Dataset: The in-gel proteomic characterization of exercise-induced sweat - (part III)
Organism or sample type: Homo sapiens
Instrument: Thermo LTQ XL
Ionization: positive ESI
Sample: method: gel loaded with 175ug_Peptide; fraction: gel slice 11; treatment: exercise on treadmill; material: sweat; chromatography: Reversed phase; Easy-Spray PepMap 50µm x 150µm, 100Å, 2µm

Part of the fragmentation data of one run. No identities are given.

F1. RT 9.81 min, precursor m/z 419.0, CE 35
mz[403.1]=17
mz[402.1]=11
mz[401.0]=100
mz[330.1]=10
mz[324.9]=13
mz[305.0]=18

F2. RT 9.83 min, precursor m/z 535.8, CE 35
mz[521.1]=7
mz[520.0]=5
mz[519.1]=19
mz[518.1]=16
mz[517.1]=21
mz[441.7]=5
mz[439.6]=45
mz[422.0]=100
mz[399.0]=6

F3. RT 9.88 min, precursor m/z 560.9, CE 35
mz[542.9]=100
mz[542.0]=43
mz[532.9]=6
mz[530.5]=6
mz[528.3]=8
mz[519.4]=12
mz[518.1]=9
mz[517.0]=6
mz[508.8]=11
mz[474.7]=10
mz[473.1]=9
mz[472.2]=10
mz[466.8]=45
mz[446.9]=22
mz[446.0]=14
mz[424.9]=23
mz[423.8]=18
mz[159.0]=15

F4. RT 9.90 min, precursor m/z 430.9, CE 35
mz[430.9]=6
mz[413.8]=5
mz[413.0]=44
mz[411.8]=16
mz[386.6]=7
mz[359.7]=7
mz[358.9]=10
mz[343.1]=53
mz[342.1]=89
mz[341.2]=34
mz[336.9]=67
mz[334.3]=5
mz[317.0]=36
mz[316.0]=4
mz[294.9]=17
mz[159.0]=100

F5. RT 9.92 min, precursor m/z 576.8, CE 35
mz[558.9]=100
mz[558.1]=60
mz[551.9]=9
mz[532.9]=11
mz[514.9]=9
mz[512.9]=8
mz[497.0]=10
mz[482.9]=13
mz[481.9]=8
mz[476.7]=8
mz[463.2]=29
mz[462.4]=22
mz[440.7]=13
mz[439.9]=12
mz[432.5]=8
mz[398.8]=9
mz[355.1]=16
mz[311.0]=48

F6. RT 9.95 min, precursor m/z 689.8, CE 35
mz[673.3]=22
mz[672.6]=89
mz[672.0]=61
mz[645.1]=28
mz[644.0]=23
mz[631.5]=32
mz[627.0]=30
mz[621.0]=17
mz[618.9]=23
mz[611.0]=20
mz[606.2]=17
mz[597.1]=57
mz[592.8]=26
mz[577.0]=100
mz[576.0]=61
mz[554.9]=44
mz[554.1]=24
mz[536.6]=23

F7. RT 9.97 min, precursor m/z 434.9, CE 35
mz[434.8]=9
mz[417.8]=12
mz[416.9]=100
mz[415.8]=54
mz[406.9]=7
mz[399.4]=7
mz[390.9]=14
mz[388.4]=8
mz[386.7]=5
mz[376.4]=6
mz[371.1]=6
mz[363.1]=5
mz[340.9]=65
mz[320.9]=24
mz[320.1]=10
mz[299.3]=12
mz[233.0]=7
mz[210.9]=6

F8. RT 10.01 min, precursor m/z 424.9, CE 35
mz[407.7]=10
mz[406.8]=34
mz[406.1]=17
mz[380.8]=6
mz[379.7]=5
mz[353.5]=4
mz[331.0]=14
mz[311.0]=13
mz[158.9]=100

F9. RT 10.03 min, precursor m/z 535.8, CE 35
mz[520.0]=4
mz[518.9]=11
mz[517.9]=35
mz[516.9]=20
mz[442.1]=5
mz[441.1]=6
mz[440.1]=9
mz[439.4]=15
mz[422.0]=100
mz[420.9]=9

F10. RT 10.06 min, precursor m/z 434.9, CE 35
mz[418.0]=6
mz[416.9]=100
mz[415.9]=46
mz[406.8]=9
mz[391.0]=8
mz[390.2]=6
mz[389.0]=9
mz[374.8]=7
mz[372.0]=5
mz[363.3]=9
mz[362.0]=7
mz[360.2]=5
mz[354.2]=6
mz[352.5]=8
mz[340.9]=78
mz[323.0]=6
mz[320.9]=20
mz[319.7]=11

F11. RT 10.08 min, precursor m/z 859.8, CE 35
mz[841.7]=20
mz[840.5]=13
mz[823.3]=9
mz[815.7]=14
mz[813.6]=12
mz[797.1]=18
mz[786.4]=6
mz[784.7]=7
mz[765.1]=8
mz[745.8]=100
mz[744.9]=44
mz[741.7]=6
mz[740.6]=6
mz[723.6]=14
mz[722.9]=12
mz[610.1]=7
mz[576.6]=13
mz[445.3]=9

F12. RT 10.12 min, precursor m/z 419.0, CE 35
mz[403.0]=33
mz[401.8]=9
mz[400.9]=100
mz[373.9]=5
mz[342.7]=4
mz[330.1]=6
mz[325.0]=15
mz[324.4]=4
mz[304.8]=14

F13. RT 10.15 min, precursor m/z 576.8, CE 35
mz[576.6]=25
mz[560.1]=16
mz[559.0]=100
mz[558.0]=87
mz[548.6]=16
mz[541.0]=15
mz[533.2]=12
mz[517.0]=13
mz[513.9]=11
mz[488.4]=13
mz[483.1]=28
mz[482.3]=37
mz[480.8]=15
mz[463.1]=54
mz[444.9]=14
mz[361.2]=12
mz[355.0]=31
mz[311.0]=54

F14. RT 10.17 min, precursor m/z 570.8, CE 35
mz[555.9]=15
mz[554.9]=100
mz[553.9]=36
mz[542.6]=11
mz[528.6]=8
mz[527.0]=8
mz[509.8]=6
mz[509.0]=7
mz[500.1]=7
mz[492.5]=9
mz[478.7]=18
mz[477.9]=10
mz[476.9]=10
mz[458.8]=28
mz[457.9]=20
mz[436.9]=40
mz[344.3]=12
mz[257.3]=8

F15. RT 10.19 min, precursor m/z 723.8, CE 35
mz[723.5]=10
mz[706.9]=23
mz[705.9]=48
mz[705.1]=27
mz[679.6]=11
mz[677.7]=17
mz[637.8]=9
mz[633.1]=6
mz[629.7]=8
mz[628.6]=12
mz[626.9]=14
mz[610.0]=100
mz[609.2]=33
mz[608.3]=9
mz[587.9]=20
mz[586.8]=31
mz[464.4]=6
mz[428.7]=5

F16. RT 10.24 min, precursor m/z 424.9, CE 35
mz[424.7]=5
mz[407.9]=7
mz[406.9]=33
mz[405.9]=21
mz[396.6]=4
mz[380.8]=7
mz[331.0]=18
mz[330.0]=6
mz[311.2]=6
mz[310.0]=5
mz[159.0]=100

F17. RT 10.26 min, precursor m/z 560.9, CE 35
mz[543.7]=24
mz[542.8]=100
mz[542.2]=66
mz[534.0]=8
mz[533.0]=7
mz[531.8]=7
mz[520.0]=8
mz[514.9]=11
mz[484.9]=21
mz[467.0]=23
mz[466.3]=10
mz[447.1]=24
mz[445.9]=18
mz[440.9]=7
mz[425.0]=26
mz[423.9]=21
mz[327.9]=6
mz[281.1]=7

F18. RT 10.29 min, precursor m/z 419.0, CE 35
mz[403.0]=29
mz[401.9]=4
mz[401.0]=100
mz[330.1]=7
mz[324.9]=18
mz[305.0]=18

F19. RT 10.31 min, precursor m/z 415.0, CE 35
mz[397.8]=5
mz[396.9]=20
mz[344.6]=9
mz[327.0]=100
mz[321.0]=7
mz[300.7]=7

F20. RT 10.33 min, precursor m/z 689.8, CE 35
mz[690.1]=12
mz[672.7]=100
mz[671.9]=61
mz[646.8]=22
mz[644.9]=11
mz[627.3]=11
mz[617.9]=11
mz[596.9]=35
mz[581.0]=15
mz[579.5]=11
mz[576.9]=43
mz[576.1]=18
mz[570.9]=11
mz[558.7]=17
mz[554.9]=34
mz[553.9]=14
mz[532.2]=10
mz[431.2]=12

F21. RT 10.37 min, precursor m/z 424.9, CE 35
mz[407.9]=6
mz[406.9]=32
mz[405.8]=13
mz[331.0]=7
mz[310.9]=7
mz[159.0]=100

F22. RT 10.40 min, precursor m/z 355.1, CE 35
mz[336.8]=6
mz[285.0]=12
mz[267.1]=100

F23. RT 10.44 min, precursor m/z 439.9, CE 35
mz[439.8]=12
mz[424.0]=58
mz[423.0]=100
mz[421.9]=76
mz[421.0]=6
mz[400.0]=5
mz[397.1]=8
mz[377.5]=6
mz[366.1]=4
mz[355.1]=7
mz[346.9]=30
mz[346.0]=6
mz[344.0]=6
mz[327.1]=14
mz[326.0]=16
mz[305.1]=7
mz[304.2]=6
mz[158.9]=81

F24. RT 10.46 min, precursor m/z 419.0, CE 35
mz[403.0]=37
mz[402.0]=6
mz[401.0]=100
mz[400.4]=16
mz[374.9]=11
mz[330.0]=11
mz[329.0]=4
mz[325.0]=25
mz[304.9]=16

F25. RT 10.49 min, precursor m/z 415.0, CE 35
mz[414.8]=5
mz[399.1]=6
mz[397.9]=9
mz[396.9]=19
mz[344.6]=10
mz[326.9]=100
mz[301.1]=7

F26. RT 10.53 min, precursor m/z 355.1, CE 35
mz[339.0]=5
mz[284.9]=13
mz[267.0]=100

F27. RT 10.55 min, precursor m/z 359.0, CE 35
mz[341.1]=100
mz[340.5]=19
mz[327.0]=9
mz[286.9]=5
mz[271.0]=8
mz[270.0]=10
mz[268.9]=11

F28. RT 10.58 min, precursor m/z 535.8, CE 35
mz[520.9]=6
mz[520.0]=7
mz[518.9]=12
mz[517.9]=20
mz[516.9]=8
mz[441.0]=8
mz[439.9]=42
mz[439.1]=7
mz[422.0]=100
mz[421.1]=16
mz[399.9]=5

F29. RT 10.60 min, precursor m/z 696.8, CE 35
mz[679.3]=6
mz[678.3]=13
mz[660.9]=5
mz[650.9]=4
mz[602.7]=12
mz[582.9]=12
mz[561.0]=100
mz[560.2]=21

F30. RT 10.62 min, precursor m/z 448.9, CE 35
mz[449.1]=23
mz[432.1]=32
mz[431.1]=89
mz[430.5]=100
mz[427.9]=6
mz[405.1]=19
mz[403.2]=10
mz[402.2]=12
mz[401.1]=9
mz[374.9]=6
mz[354.9]=29
mz[353.0]=13
mz[334.5]=23
mz[281.0]=23
mz[264.9]=7
mz[187.0]=8
mz[177.1]=7
mz[159.0]=17

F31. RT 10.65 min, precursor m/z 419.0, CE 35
mz[403.1]=13
mz[401.9]=6
mz[400.9]=100
mz[329.9]=5
mz[324.9]=18
mz[304.9]=10

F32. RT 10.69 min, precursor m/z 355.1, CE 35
mz[336.9]=4
mz[284.9]=14
mz[266.9]=100

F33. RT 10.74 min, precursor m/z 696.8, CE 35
mz[679.9]=7
mz[678.8]=19
mz[603.0]=8
mz[583.0]=11
mz[582.0]=11
mz[560.8]=100

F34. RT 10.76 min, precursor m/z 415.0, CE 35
mz[399.0]=4
mz[396.9]=25
mz[344.5]=5
mz[327.0]=100
mz[320.9]=4
mz[301.0]=6

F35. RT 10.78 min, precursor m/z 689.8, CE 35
mz[673.7]=22
mz[672.9]=100
mz[671.9]=42
mz[654.9]=19
mz[644.6]=19
mz[631.4]=11
mz[627.1]=9
mz[618.2]=13
mz[616.4]=10
mz[613.9]=15
mz[606.8]=7
mz[596.9]=44
mz[576.9]=82
mz[576.0]=70
mz[567.8]=7
mz[554.4]=12
mz[549.0]=9
mz[494.9]=8

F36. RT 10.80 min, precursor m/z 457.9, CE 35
mz[457.9]=10
mz[443.0]=20
mz[440.8]=8
mz[439.9]=93
mz[439.2]=43
mz[430.2]=9
mz[425.9]=7
mz[422.3]=12
mz[415.1]=7
mz[414.3]=7
mz[413.5]=17
mz[366.0]=7
mz[364.0]=11
mz[362.9]=10
mz[343.9]=16
mz[343.0]=17
mz[321.1]=10
mz[159.0]=100

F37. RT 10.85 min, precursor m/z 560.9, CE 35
mz[560.5]=8
mz[543.7]=13
mz[542.8]=100
mz[541.7]=36
mz[532.0]=9
mz[528.8]=14
mz[519.9]=11
mz[515.0]=7
mz[476.2]=11
mz[467.0]=40
mz[466.1]=19
mz[464.8]=10
mz[446.7]=10
mz[424.8]=23
mz[423.8]=17
mz[391.9]=8
mz[310.3]=8
mz[159.1]=15

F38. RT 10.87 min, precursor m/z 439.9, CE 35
mz[439.8]=8
mz[423.9]=51
mz[422.9]=91
mz[421.9]=72
mz[412.8]=5
mz[400.0]=13
mz[396.9]=11
mz[395.9]=13
mz[346.9]=22
mz[346.0]=9
mz[343.7]=7
mz[326.9]=10
mz[322.1]=6
mz[305.1]=12
mz[304.1]=8
mz[301.0]=5
mz[184.3]=6
mz[159.0]=100

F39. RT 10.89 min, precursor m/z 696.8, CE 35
mz[696.6]=4
mz[679.2]=7
mz[678.5]=12
mz[602.6]=7
mz[583.1]=5
mz[561.0]=100

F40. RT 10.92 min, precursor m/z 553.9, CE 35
mz[536.0]=100
mz[535.2]=60
mz[516.0]=11
mz[509.2]=9
mz[491.6]=17
mz[490.9]=20
mz[464.0]=14
mz[462.6]=9
mz[460.0]=29
mz[458.9]=26
mz[454.3]=24
mz[441.2]=10
mz[439.9]=41
mz[438.9]=53
mz[418.0]=9
mz[417.0]=22
mz[312.2]=11
mz[159.0]=28

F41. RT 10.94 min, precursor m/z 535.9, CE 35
mz[521.0]=10
mz[520.0]=12
mz[519.1]=17
mz[517.9]=35
mz[516.9]=13
mz[441.8]=5
mz[441.0]=6
mz[439.7]=36
mz[439.0]=4
mz[421.9]=100
mz[421.3]=29
mz[400.0]=7

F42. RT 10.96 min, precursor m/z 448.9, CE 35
mz[448.7]=16
mz[431.1]=100
mz[430.1]=21
mz[428.9]=19
mz[418.9]=15
mz[406.7]=10
mz[405.1]=10
mz[404.1]=9
mz[403.2]=13
mz[354.8]=33
mz[352.8]=34
mz[351.8]=12
mz[334.7]=62
mz[313.3]=16
mz[312.6]=28
mz[280.6]=25
mz[209.1]=11
mz[158.9]=21

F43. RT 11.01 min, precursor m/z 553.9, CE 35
mz[553.9]=34
mz[537.1]=20
mz[536.0]=100
mz[534.9]=53
mz[524.8]=11
mz[509.4]=21
mz[508.0]=15
mz[492.1]=14
mz[489.6]=11
mz[480.8]=9
mz[479.7]=9
mz[465.2]=13
mz[460.0]=40
mz[440.0]=33
mz[438.9]=70
mz[418.0]=17
mz[417.0]=19
mz[158.9]=20

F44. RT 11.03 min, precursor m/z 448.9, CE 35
mz[447.0]=6
mz[432.0]=21
mz[430.9]=100
mz[430.0]=20
mz[412.3]=10
mz[374.8]=6
mz[370.5]=5
mz[359.8]=5
mz[356.2]=4
mz[354.9]=22
mz[354.0]=10
mz[352.9]=10
mz[335.0]=26
mz[333.2]=7
mz[312.9]=13
mz[280.8]=11
mz[229.8]=7
mz[158.9]=5

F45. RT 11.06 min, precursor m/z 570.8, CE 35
mz[556.0]=23
mz[554.8]=100
mz[553.9]=17
mz[546.7]=4
mz[537.1]=5
mz[527.8]=8
mz[526.3]=4
mz[524.4]=4
mz[510.8]=4
mz[487.8]=10
mz[479.0]=5
mz[471.8]=4
mz[459.0]=23
mz[458.3]=18
mz[439.0]=5
mz[436.9]=29
mz[300.7]=5

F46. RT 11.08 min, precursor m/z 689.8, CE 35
mz[672.8]=100
mz[672.1]=55
mz[669.9]=12
mz[647.1]=12
mz[646.3]=17
mz[628.9]=15
mz[628.3]=17
mz[627.4]=13
mz[619.1]=13
mz[614.9]=23
mz[604.4]=15
mz[596.7]=80
mz[595.9]=18
mz[577.0]=70
mz[575.8]=98
mz[557.9]=14
mz[555.1]=13
mz[554.3]=26

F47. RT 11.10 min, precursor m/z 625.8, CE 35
mz[626.0]=20
mz[608.7]=27
mz[607.8]=62
mz[606.8]=100
mz[598.3]=9
mz[589.0]=14
mz[581.2]=15
mz[563.4]=14
mz[545.0]=13
mz[537.2]=10
mz[535.3]=12
mz[532.0]=13
mz[530.9]=31
mz[511.9]=37
mz[510.8]=87
mz[488.8]=24
mz[431.5]=10
mz[357.3]=15

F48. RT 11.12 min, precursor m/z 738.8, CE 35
mz[738.6]=9
mz[721.6]=18
mz[720.7]=100
mz[719.7]=36
mz[694.3]=11
mz[691.3]=12
mz[659.5]=8
mz[653.9]=9
mz[650.1]=11
mz[644.9]=22
mz[644.1]=20
mz[624.8]=57
mz[623.9]=30
mz[606.5]=10
mz[602.9]=64
mz[601.9]=21
mz[530.0]=12
mz[478.2]=9

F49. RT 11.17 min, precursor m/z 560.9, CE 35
mz[560.9]=25
mz[543.8]=26
mz[542.9]=100
mz[541.8]=45
mz[524.1]=17
mz[519.7]=11
mz[518.1]=9
mz[517.1]=10
mz[516.2]=12
mz[515.0]=15
mz[466.9]=55
mz[466.0]=12
mz[446.5]=17
mz[425.0]=44
mz[424.0]=10
mz[389.3]=9
mz[305.1]=7
mz[159.0]=12

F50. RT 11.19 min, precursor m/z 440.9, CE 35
mz[440.7]=11
mz[424.0]=38
mz[422.9]=69
mz[421.9]=100
mz[413.0]=6
mz[410.2]=5
mz[400.2]=7
mz[399.6]=6
mz[395.8]=7
mz[353.2]=6
mz[347.0]=14
mz[345.7]=6
mz[344.6]=7
mz[327.0]=11
mz[326.0]=9
mz[305.1]=9
mz[175.0]=5
mz[159.0]=87

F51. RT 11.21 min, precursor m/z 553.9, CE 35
mz[536.9]=17
mz[536.0]=100
mz[534.9]=70
mz[521.9]=12
mz[516.9]=14
mz[515.7]=12
mz[507.8]=15
mz[491.9]=18
mz[482.0]=12
mz[480.9]=11
mz[460.0]=15
mz[459.2]=27
mz[456.3]=15
mz[439.9]=50
mz[438.8]=33
mz[427.9]=12
mz[418.0]=22
mz[158.9]=38

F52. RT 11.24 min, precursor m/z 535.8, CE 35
mz[521.1]=4
mz[520.0]=5
mz[519.0]=10
mz[517.8]=25
mz[516.9]=13
mz[491.8]=5
mz[439.9]=37
mz[421.9]=100

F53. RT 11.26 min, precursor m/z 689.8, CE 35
mz[689.8]=29
mz[673.8]=41
mz[672.9]=89
mz[672.0]=64
mz[649.6]=11
mz[646.0]=12
mz[642.5]=12
mz[631.3]=22
mz[629.8]=15
mz[628.3]=15
mz[618.8]=20
mz[596.8]=96
mz[576.8]=100
mz[575.8]=39
mz[556.3]=14
mz[555.1]=17
mz[534.0]=13
mz[404.3]=12

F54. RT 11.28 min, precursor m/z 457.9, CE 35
mz[442.8]=12
mz[441.0]=13
mz[439.9]=100
mz[439.2]=38
mz[422.0]=6
mz[416.2]=6
mz[413.2]=18
mz[402.1]=5
mz[395.1]=16
mz[386.1]=6
mz[375.3]=10
mz[363.9]=19
mz[363.2]=15
mz[361.8]=6
mz[343.9]=37
mz[343.3]=17
mz[300.1]=6
mz[159.0]=57

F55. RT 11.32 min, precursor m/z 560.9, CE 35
mz[560.8]=10
mz[543.9]=11
mz[542.9]=100
mz[542.0]=51
mz[541.2]=6
mz[540.4]=10
mz[522.7]=6
mz[486.2]=14
mz[476.1]=7
mz[467.0]=40
mz[466.0]=7
mz[465.1]=11
mz[446.9]=23
mz[446.0]=9
mz[425.0]=23
mz[424.0]=17
mz[364.5]=7
mz[158.8]=11

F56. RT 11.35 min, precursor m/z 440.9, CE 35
mz[440.7]=9
mz[424.0]=23
mz[423.0]=100
mz[421.8]=100
mz[412.4]=8
mz[396.9]=11
mz[367.9]=5
mz[355.2]=5
mz[347.0]=34
mz[345.9]=5
mz[326.2]=6
mz[305.1]=14
mz[158.9]=92

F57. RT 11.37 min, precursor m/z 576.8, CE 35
mz[559.5]=17
mz[558.8]=100
mz[557.9]=54
mz[547.1]=8
mz[532.9]=15
mz[531.5]=15
mz[517.1]=8
mz[514.0]=9
mz[491.2]=16
mz[482.8]=30
mz[481.9]=21
mz[480.1]=13
mz[462.7]=34
mz[461.6]=8
mz[441.0]=23
mz[440.3]=23
mz[355.3]=12
mz[311.0]=44

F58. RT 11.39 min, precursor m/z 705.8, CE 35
mz[689.8]=8
mz[688.9]=100
mz[687.9]=32
mz[663.1]=17
mz[660.0]=7
mz[642.7]=8
mz[634.7]=7
mz[630.7]=9
mz[617.4]=5
mz[612.8]=14
mz[612.1]=9
mz[593.0]=71
mz[591.9]=11
mz[591.2]=6
mz[571.0]=22
mz[570.4]=12
mz[569.6]=5
mz[501.3]=5

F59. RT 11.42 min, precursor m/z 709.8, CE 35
mz[692.9]=19
mz[691.9]=89
mz[691.2]=100
mz[671.4]=13
mz[666.5]=14
mz[665.7]=16
mz[647.2]=28
mz[636.3]=18
mz[615.9]=16
mz[615.1]=12
mz[614.1]=14
mz[596.0]=96
mz[594.8]=27
mz[574.1]=79
mz[573.0]=69
mz[471.9]=15
mz[438.0]=15
mz[418.2]=18

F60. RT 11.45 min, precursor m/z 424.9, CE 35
mz[407.9]=5
mz[406.9]=20
mz[405.9]=7
mz[330.8]=16
mz[159.0]=100
